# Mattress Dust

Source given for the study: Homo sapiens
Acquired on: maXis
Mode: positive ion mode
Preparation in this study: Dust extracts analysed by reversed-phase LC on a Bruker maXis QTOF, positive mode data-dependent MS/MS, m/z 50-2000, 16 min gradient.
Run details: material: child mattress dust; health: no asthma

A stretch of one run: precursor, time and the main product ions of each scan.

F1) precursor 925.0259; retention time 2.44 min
m_z = { 789.983, 922.011, 923.015 };
height = { 6.5, 100.0, 44.9 };

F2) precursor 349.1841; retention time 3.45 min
m_z = { 109.101, 199.133, 200.138, 288.217, 289.220, 349.184 };
height = { 1.4, 15.4, 3.3, 4.7, 2.5, 100.0 };

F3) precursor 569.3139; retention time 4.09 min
m_z = { 569.314 };
height = { 100.0 };

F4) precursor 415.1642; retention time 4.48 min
m_z = { 191.035, 209.048, 210.052, 227.060, 228.061, 245.070, 246.075, 263.079, 264.081, 415.169 };
height = { 6.3, 29.7, 6.5, 83.9, 9.4, 100.0, 20.0, 33.6, 7.7, 8.3 };

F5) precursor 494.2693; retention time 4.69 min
m_z = { 493.306, 494.268 };
height = { 14.4, 100.0 };

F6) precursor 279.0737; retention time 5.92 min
m_z = { 164.063, 165.070, 166.074, 199.032, 200.037, 226.075, 239.085, 241.101, 242.107, 243.111 };
height = { 6.5, 100.0, 24.5, 18.1, 5.8, 6.0, 19.6, 44.9, 28.8, 9.8 };

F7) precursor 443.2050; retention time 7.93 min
m_z = { 142.939, 175.053, 175.122, 188.127, 199.132, 243.160, 363.246, 401.170, 419.175, 443.206 };
height = { 22.3, 6.8, 5.9, 4.8, 7.9, 4.4, 7.5, 6.3, 5.2, 100.0 };

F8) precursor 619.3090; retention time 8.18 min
m_z = { 499.358, 539.355, 617.380, 619.310 };
height = { 9.5, 4.6, 4.6, 100.0 };

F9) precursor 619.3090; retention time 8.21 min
m_z = { 239.087, 499.358, 500.366, 539.356, 619.309 };
height = { 2.7, 7.0, 3.0, 2.4, 100.0 };

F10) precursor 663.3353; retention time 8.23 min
m_z = { 543.390, 544.391, 563.408, 663.336 };
height = { 4.8, 1.7, 1.4, 100.0 };

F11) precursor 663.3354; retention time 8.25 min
m_z = { 339.148, 543.386, 544.387, 545.397, 583.376, 663.335 };
height = { 1.3, 5.0, 2.4, 1.5, 1.5, 100.0 };

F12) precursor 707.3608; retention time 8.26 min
m_z = { 587.412, 607.425, 707.360 };
height = { 5.3, 2.8, 100.0 };

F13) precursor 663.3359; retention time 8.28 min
m_z = { 663.336, 663.430 };
height = { 100.0, 5.6 };

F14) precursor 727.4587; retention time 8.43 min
m_z = { 727.459 };
height = { 100.0 };

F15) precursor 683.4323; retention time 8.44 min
m_z = { 683.434 };
height = { 100.0 };

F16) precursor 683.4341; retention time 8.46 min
m_z = { 683.433 };
height = { 100.0 };

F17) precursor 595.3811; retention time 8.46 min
m_z = { 509.261, 595.380 };
height = { 4.3, 100.0 };

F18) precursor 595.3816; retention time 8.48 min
m_z = { 509.265, 595.382 };
height = { 4.4, 100.0 };

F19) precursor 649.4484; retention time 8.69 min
m_z = { 133.086, 649.449 };
height = { 0.8, 100.0 };

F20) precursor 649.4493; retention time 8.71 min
m_z = { 649.448 };
height = { 100.0 };

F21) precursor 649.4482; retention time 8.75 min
m_z = { 648.418, 649.448 };
height = { 5.5, 100.0 };

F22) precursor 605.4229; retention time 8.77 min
m_z = { 603.890, 605.425 };
height = { 7.3, 100.0 };

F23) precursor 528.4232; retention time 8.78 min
m_z = { 201.113, 202.115, 283.263, 284.266, 285.268, 473.341, 528.427 };
height = { 57.5, 7.9, 100.0, 17.1, 8.3, 5.8, 16.0 };

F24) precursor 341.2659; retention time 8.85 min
m_z = { 106.088, 283.266, 326.305, 341.267 };
height = { 4.7, 10.4, 5.0, 100.0 };

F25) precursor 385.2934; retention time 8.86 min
m_z = { 283.262, 297.278, 298.281, 385.293 };
height = { 1.4, 21.9, 3.9, 100.0 };

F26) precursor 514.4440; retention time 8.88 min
m_z = { 99.048, 187.133, 188.136, 283.262, 284.267, 308.295, 514.443 };
height = { 6.3, 98.3, 13.9, 100.0, 13.6, 5.4, 27.4 };

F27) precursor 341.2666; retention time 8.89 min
m_z = { 106.089, 341.266 };
height = { 5.7, 100.0 };

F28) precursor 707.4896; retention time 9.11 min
m_z = { 707.490 };
height = { 100.0 };

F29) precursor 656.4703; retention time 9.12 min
m_z = { 133.087, 177.111, 315.291, 656.469 };
height = { 10.3, 11.9, 4.2, 100.0 };

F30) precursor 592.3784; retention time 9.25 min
m_z = { 133.088, 144.077, 177.113, 289.160, 308.290, 377.217, 589.371, 592.378 };
height = { 4.9, 3.6, 6.8, 4.0, 4.2, 3.4, 2.5, 100.0 };

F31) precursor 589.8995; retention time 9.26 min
m_z = { 133.089, 144.076, 166.090, 177.111, 308.291, 333.190, 377.212 };
height = { 70.0, 68.9, 64.1, 100.0, 78.7, 83.9, 48.7 };

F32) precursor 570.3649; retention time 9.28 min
m_z = { 133.087, 166.089, 177.113, 221.140, 311.290, 333.184, 377.213, 491.283, 568.416, 570.365 };
height = { 4.5, 5.0, 5.4, 4.0, 5.2, 4.3, 5.2, 5.7, 15.9, 100.0 };

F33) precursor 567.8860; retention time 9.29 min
m_z = { 133.087, 144.078, 177.112, 214.143, 243.159, 283.262, 289.164, 311.292, 333.187, 377.212 };
height = { 100.0, 52.5, 66.5, 54.3, 56.7, 71.2, 45.0, 59.5, 71.4, 50.4 };

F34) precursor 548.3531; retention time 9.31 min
m_z = { 133.088, 144.077, 166.091, 177.115, 308.288, 333.182, 377.212, 545.406, 546.402, 548.353 };
height = { 5.0, 2.5, 1.8, 3.4, 2.0, 2.6, 2.1, 2.0, 2.1, 100.0 };

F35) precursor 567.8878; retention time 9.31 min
m_z = { 133.085, 144.078, 166.090, 177.112, 214.147, 215.130, 243.161, 244.156, 283.262, 491.277 };
height = { 22.8, 8.2, 8.7, 8.7, 8.5, 8.2, 100.0, 7.7, 95.0, 7.6 };

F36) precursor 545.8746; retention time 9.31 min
m_z = { 133.087, 144.077, 166.090, 177.111, 215.161, 283.262, 284.270, 333.186, 377.216, 525.295 };
height = { 68.8, 71.3, 51.3, 100.0, 30.3, 37.5, 28.5, 95.6, 53.1, 31.8 };

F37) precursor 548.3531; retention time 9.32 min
m_z = { 133.087, 144.076, 166.088, 177.110, 308.293, 333.186, 377.216, 421.239, 545.409, 548.352 };
height = { 2.9, 4.1, 2.7, 4.2, 5.1, 4.4, 2.4, 2.8, 3.2, 100.0 };

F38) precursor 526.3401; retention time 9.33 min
m_z = { 133.087, 144.076, 177.113, 199.133, 283.263, 284.264, 377.213, 523.830, 524.389, 526.339 };
height = { 3.3, 3.4, 3.3, 12.8, 17.6, 2.8, 2.8, 2.4, 7.0, 100.0 };

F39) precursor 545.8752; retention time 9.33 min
m_z = { 133.085, 144.077, 166.094, 177.116, 188.096, 289.162, 311.298, 312.296, 333.185, 543.449 };
height = { 100.0, 71.0, 36.5, 66.6, 51.7, 32.1, 65.6, 32.4, 40.9, 46.8 };

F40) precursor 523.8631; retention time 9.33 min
m_z = { 133.087, 144.077, 177.111, 188.104, 199.133, 283.264, 284.266, 289.163, 333.190, 377.211 };
height = { 23.6, 25.6, 18.5, 15.5, 56.1, 100.0, 18.3, 12.0, 19.1, 24.1 };

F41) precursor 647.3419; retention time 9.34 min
m_z = { 527.393, 528.399, 567.382, 647.341 };
height = { 3.9, 1.5, 1.0, 100.0 };

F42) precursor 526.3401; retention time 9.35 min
m_z = { 133.088, 199.133, 200.138, 283.262, 284.265, 289.165, 333.186, 377.214, 524.393, 526.340 };
height = { 4.4, 34.9, 3.2, 33.9, 8.9, 4.7, 3.5, 3.4, 8.3, 100.0 };

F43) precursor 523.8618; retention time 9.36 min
m_z = { 133.086, 144.079, 177.112, 199.132, 200.136, 283.262, 284.264, 333.193, 377.215, 419.215 };
height = { 9.4, 7.7, 8.2, 92.6, 10.3, 100.0, 11.7, 5.2, 7.5, 7.1 };

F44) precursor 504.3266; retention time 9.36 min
m_z = { 144.078, 177.113, 333.189, 377.215, 421.231, 501.314, 501.377, 501.820, 502.377, 504.326 };
height = { 3.5, 3.5, 3.9, 1.9, 2.2, 2.4, 3.2, 2.5, 2.0, 100.0 };

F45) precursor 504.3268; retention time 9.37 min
m_z = { 133.086, 144.079, 177.113, 289.160, 333.187, 377.216, 501.312, 501.375, 502.384, 504.327 };
height = { 3.1, 3.5, 4.1, 2.3, 4.1, 4.2, 2.6, 2.4, 2.5, 100.0 };

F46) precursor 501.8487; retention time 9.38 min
m_z = { 133.086, 144.076, 166.089, 177.113, 221.138, 289.165, 333.188, 377.214, 413.291, 481.261 };
height = { 100.0, 60.5, 54.7, 58.9, 36.2, 32.0, 70.6, 41.8, 33.2, 53.8 };

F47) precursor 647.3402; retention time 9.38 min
m_z = { 283.259, 527.394, 647.341 };
height = { 2.3, 4.7, 100.0 };

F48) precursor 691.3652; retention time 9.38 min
m_z = { 144.077, 571.415, 572.417, 691.366 };
height = { 1.9, 4.4, 1.8, 100.0 };

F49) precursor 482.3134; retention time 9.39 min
m_z = { 133.086, 144.075, 166.091, 177.112, 221.141, 331.172, 333.188, 377.212, 480.360, 482.313 };
height = { 3.4, 2.6, 2.2, 3.6, 1.9, 1.8, 2.8, 4.1, 1.7, 100.0 };

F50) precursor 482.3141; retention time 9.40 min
m_z = { 117.092, 133.087, 144.079, 166.089, 177.111, 289.165, 333.186, 377.208, 479.302, 482.312 };
height = { 2.2, 5.6, 3.2, 2.9, 2.8, 2.3, 3.8, 3.2, 3.2, 100.0 };

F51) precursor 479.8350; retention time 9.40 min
m_z = { 133.087, 144.077, 166.093, 177.109, 188.099, 289.161, 333.184, 377.216, 378.205, 471.341 };
height = { 75.4, 100.0, 30.0, 68.2, 32.9, 33.3, 45.2, 51.6, 30.2, 29.2 };

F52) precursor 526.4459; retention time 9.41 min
m_z = { 173.120, 199.134, 200.137, 283.263, 284.264, 526.445 };
height = { 4.1, 89.5, 11.1, 100.0, 16.4, 31.0 };

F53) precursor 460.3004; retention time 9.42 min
m_z = { 133.088, 144.076, 289.156, 333.188, 377.211, 437.234, 457.286, 457.796, 458.296, 460.300 };
height = { 3.9, 2.6, 2.9, 4.2, 3.0, 2.1, 5.2, 3.4, 3.4, 100.0 };

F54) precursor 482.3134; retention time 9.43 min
m_z = { 144.079, 333.187, 482.312 };
height = { 4.5, 9.8, 100.0 };

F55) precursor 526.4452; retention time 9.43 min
m_z = { 173.118, 199.133, 200.136, 283.263, 284.266, 311.294, 526.444 };
height = { 4.4, 76.4, 9.5, 100.0, 20.3, 5.9, 23.4 };

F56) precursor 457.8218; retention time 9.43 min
m_z = { 133.087, 144.079, 177.111, 233.071, 240.114, 333.190, 377.215, 437.231 };
height = { 61.5, 100.0, 50.9, 44.0, 45.0, 93.7, 75.5, 42.1 };

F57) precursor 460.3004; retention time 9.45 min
m_z = { 377.220, 457.345, 457.792, 458.347, 460.299 };
height = { 5.8, 6.8, 7.8, 6.4, 100.0 };

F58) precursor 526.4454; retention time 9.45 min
m_z = { 199.133, 200.136, 283.263, 284.265, 526.445 };
height = { 90.0, 10.0, 100.0, 24.6, 22.4 };

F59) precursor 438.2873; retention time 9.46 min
m_z = { 333.185, 436.288, 438.284 };
height = { 7.2, 13.4, 100.0 };

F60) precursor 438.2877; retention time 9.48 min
m_z = { 435.769, 438.284 };
height = { 11.1, 100.0 };
